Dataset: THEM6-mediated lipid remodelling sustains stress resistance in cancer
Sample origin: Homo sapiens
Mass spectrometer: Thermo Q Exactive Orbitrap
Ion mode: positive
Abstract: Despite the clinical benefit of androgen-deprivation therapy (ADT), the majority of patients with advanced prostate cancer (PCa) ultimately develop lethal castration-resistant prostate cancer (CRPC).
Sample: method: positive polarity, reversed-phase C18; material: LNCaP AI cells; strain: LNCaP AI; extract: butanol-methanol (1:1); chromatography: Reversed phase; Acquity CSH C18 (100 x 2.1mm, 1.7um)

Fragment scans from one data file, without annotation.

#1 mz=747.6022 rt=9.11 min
mz_values = { 86.097, 184.073, 185.077, 186.078, 187.081, 234.120, 605.540, 606.544, 747.595 };
intensity_values = { 2, 100, 26, 19, 3, 1, 1, 7, 4 };

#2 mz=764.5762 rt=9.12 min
mz_values = { 60.081, 87.954, 102.128, 139.174, 146.810, 184.074, 185.077, 186.079, 294.971, 314.992, 688.949 };
intensity_values = { 2, 1, 100, 1, 1, 14, 2, 2, 1, 1, 1 };

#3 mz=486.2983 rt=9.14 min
mz_values = { 66.233, 67.127, 70.325, 71.753, 79.110, 91.367, 104.589, 366.734 };
intensity_values = { 16, 21, 17, 24, 21, 100, 26, 23 };

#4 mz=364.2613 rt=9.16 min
mz_values = { 57.070, 67.774, 69.819, 85.214, 266.285, 364.261 };
intensity_values = { 3, 3, 3, 4, 69, 100 };

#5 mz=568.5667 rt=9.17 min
mz_values = { 111.057, 141.954, 165.027, 218.989, 284.295, 311.296, 312.324, 360.230, 542.677, 568.567 };
intensity_values = { 2, 3, 3, 3, 14, 12, 4, 3, 3, 100 };

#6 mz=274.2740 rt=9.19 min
mz_values = { 238.743, 274.274 };
intensity_values = { 1, 100 };

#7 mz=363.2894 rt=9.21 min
mz_values = { 79.055, 81.054, 81.070, 89.875, 92.873, 164.055, 363.291 };
intensity_values = { 90, 63, 100, 68, 85, 75, 99 };

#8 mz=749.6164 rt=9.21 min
mz_values = { 86.097, 88.112, 164.009, 184.074, 185.077, 186.078, 187.081, 706.483, 749.625 };
intensity_values = { 1, 14, 3, 100, 30, 24, 3, 5, 2 };

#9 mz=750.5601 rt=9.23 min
mz_values = { 88.112, 184.074, 185.077, 186.078 };
intensity_values = { 100, 13, 7, 6 };

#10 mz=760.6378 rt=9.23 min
mz_values = { 86.096, 184.073, 185.077 };
intensity_values = { 2, 100, 3 };

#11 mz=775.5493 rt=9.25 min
mz_values = { 86.097, 120.966, 164.008, 184.074, 185.077, 634.526, 732.502 };
intensity_values = { 2, 1, 2, 100, 12, 2, 4 };

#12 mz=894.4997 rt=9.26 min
mz_values = { 155.916, 164.917, 167.980, 444.104, 530.073, 634.580, 796.522, 863.101 };
intensity_values = { 6, 6, 5, 6, 6, 10, 100, 6 };

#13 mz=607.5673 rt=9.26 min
mz_values = { 71.086, 87.086, 209.821, 331.836, 399.980, 473.527, 607.562 };
intensity_values = { 22, 15, 15, 15, 16, 14, 100 };

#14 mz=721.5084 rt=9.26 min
mz_values = { 59.061, 86.096, 184.074, 185.077 };
intensity_values = { 12, 2, 100, 15 };

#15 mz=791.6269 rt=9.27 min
mz_values = { 184.074, 185.077, 186.078, 335.348, 505.835, 648.074 };
intensity_values = { 100, 22, 14, 4, 4, 4 };

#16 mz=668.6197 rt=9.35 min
mz_values = { 53.771, 56.264, 96.254, 176.777, 283.263, 311.296, 668.614 };
intensity_values = { 7, 7, 8, 8, 82, 100, 57 };

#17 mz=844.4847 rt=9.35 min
mz_values = { 88.112, 478.031, 498.470, 550.066, 746.383, 746.508 };
intensity_values = { 5, 3, 3, 3, 4, 100 };

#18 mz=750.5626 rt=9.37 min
mz_values = { 82.991, 88.112, 120.966, 158.189, 164.008, 184.073, 185.078, 186.078, 339.201, 399.764, 609.523, 707.497, 725.223 };
intensity_values = { 1, 100, 5, 1, 8, 11, 4, 4, 1, 1, 4, 6, 1 };

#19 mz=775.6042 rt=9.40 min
mz_values = { 60.045, 120.966, 148.195, 164.009, 184.074, 185.077, 186.078, 355.713, 367.048, 594.584, 595.585, 634.520, 732.259, 732.505 };
intensity_values = { 1, 2, 1, 5, 100, 18, 12, 1, 1, 1, 5, 4, 1, 9 };

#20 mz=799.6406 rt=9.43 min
mz_values = { 86.097, 184.074, 185.077, 186.079, 658.575, 799.632 };
intensity_values = { 3, 100, 13, 1, 2, 2 };

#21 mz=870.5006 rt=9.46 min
mz_values = { 73.924, 99.930, 184.075, 526.791, 643.541, 710.881, 772.522 };
intensity_values = { 4, 5, 5, 5, 5, 5, 100 };

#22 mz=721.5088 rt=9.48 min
mz_values = { 59.061, 184.074, 185.077, 231.198 };
intensity_values = { 100, 66, 8, 4 };

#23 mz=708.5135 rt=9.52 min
mz_values = { 87.068, 96.015, 123.889, 128.945, 154.861, 219.836, 428.429, 495.268, 551.330, 607.390, 663.451, 677.448 };
intensity_values = { 16, 20, 16, 15, 15, 19, 17, 33, 72, 100, 72, 21 };

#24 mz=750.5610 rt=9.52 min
mz_values = { 88.112, 120.966, 131.171, 164.008, 184.073, 230.092, 441.238, 454.240, 505.312, 537.560, 583.157, 587.537, 609.519, 683.117, 707.501 };
intensity_values = { 100, 6, 1, 12, 1, 1, 1, 1, 1, 1, 1, 2, 5, 1, 11 };

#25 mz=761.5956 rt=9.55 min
mz_values = { 86.096, 184.074, 185.077, 186.078, 761.602 };
intensity_values = { 2, 100, 17, 5, 1 };

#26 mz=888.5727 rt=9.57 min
mz_values = { 68.983, 126.909, 350.286, 466.343, 626.684, 801.534, 888.574 };
intensity_values = { 8, 10, 11, 12, 11, 100, 17 };

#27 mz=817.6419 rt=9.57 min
mz_values = { 86.096, 184.073, 185.077, 186.078, 187.082, 354.003, 491.577, 633.580, 652.196 };
intensity_values = { 2, 100, 28, 20, 2, 1, 1, 8, 1 };

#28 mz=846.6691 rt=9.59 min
mz_values = { 83.086, 157.127, 184.074, 353.290, 474.531, 604.064, 658.424, 660.598, 661.604, 705.580, 788.613 };
intensity_values = { 2, 1, 100, 1, 2, 2, 2, 3, 24, 3, 11 };

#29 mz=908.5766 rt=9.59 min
mz_values = { 146.982, 327.821, 405.500, 516.801, 627.530, 644.277, 703.780, 751.522, 810.601 };
intensity_values = { 54, 9, 12, 11, 67, 13, 11, 78, 100 };

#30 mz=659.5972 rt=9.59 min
mz_values = { 71.926, 81.070, 83.086, 106.065, 121.023, 167.836, 247.242, 389.979, 424.113, 659.598 };
intensity_values = { 11, 15, 13, 17, 12, 12, 15, 12, 14, 100 };

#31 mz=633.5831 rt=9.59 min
mz_values = { 77.030, 143.934, 226.247, 268.189, 310.308, 313.345, 313.384, 633.581 };
intensity_values = { 16, 20, 20, 18, 23, 19, 18, 100 };

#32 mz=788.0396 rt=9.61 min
mz_values = { 86.096, 184.073 };
intensity_values = { 2, 100 };

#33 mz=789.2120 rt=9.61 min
mz_values = { 86.096, 184.073, 185.077 };
intensity_values = { 2, 100, 5 };

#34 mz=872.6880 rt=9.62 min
mz_values = { 184.074, 491.849, 543.421, 616.092, 760.817, 814.631 };
intensity_values = { 100, 4, 3, 3, 4, 12 };

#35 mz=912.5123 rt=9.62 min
mz_values = { 87.763, 91.375, 405.587, 655.393, 814.534 };
intensity_values = { 4, 20, 4, 5, 100 };

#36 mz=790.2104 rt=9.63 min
mz_values = { 86.096, 184.073, 185.077, 186.078 };
intensity_values = { 2, 100, 16, 3 };

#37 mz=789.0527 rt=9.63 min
mz_values = { 86.096, 184.074, 185.077 };
intensity_values = { 2, 100, 3 };

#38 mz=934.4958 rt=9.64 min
mz_values = { 243.137, 398.004, 537.542, 629.757, 659.708, 814.535 };
intensity_values = { 6, 6, 6, 6, 7, 100 };

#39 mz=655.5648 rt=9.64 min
mz_values = { 81.040, 106.933, 319.146, 367.317, 547.213, 655.559 };
intensity_values = { 75, 76, 79, 72, 85, 100 };

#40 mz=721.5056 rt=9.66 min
mz_values = { 59.061, 184.074, 387.833, 460.174, 492.571, 516.354, 601.201 };
intensity_values = { 100, 29, 6, 6, 7, 6, 7 };
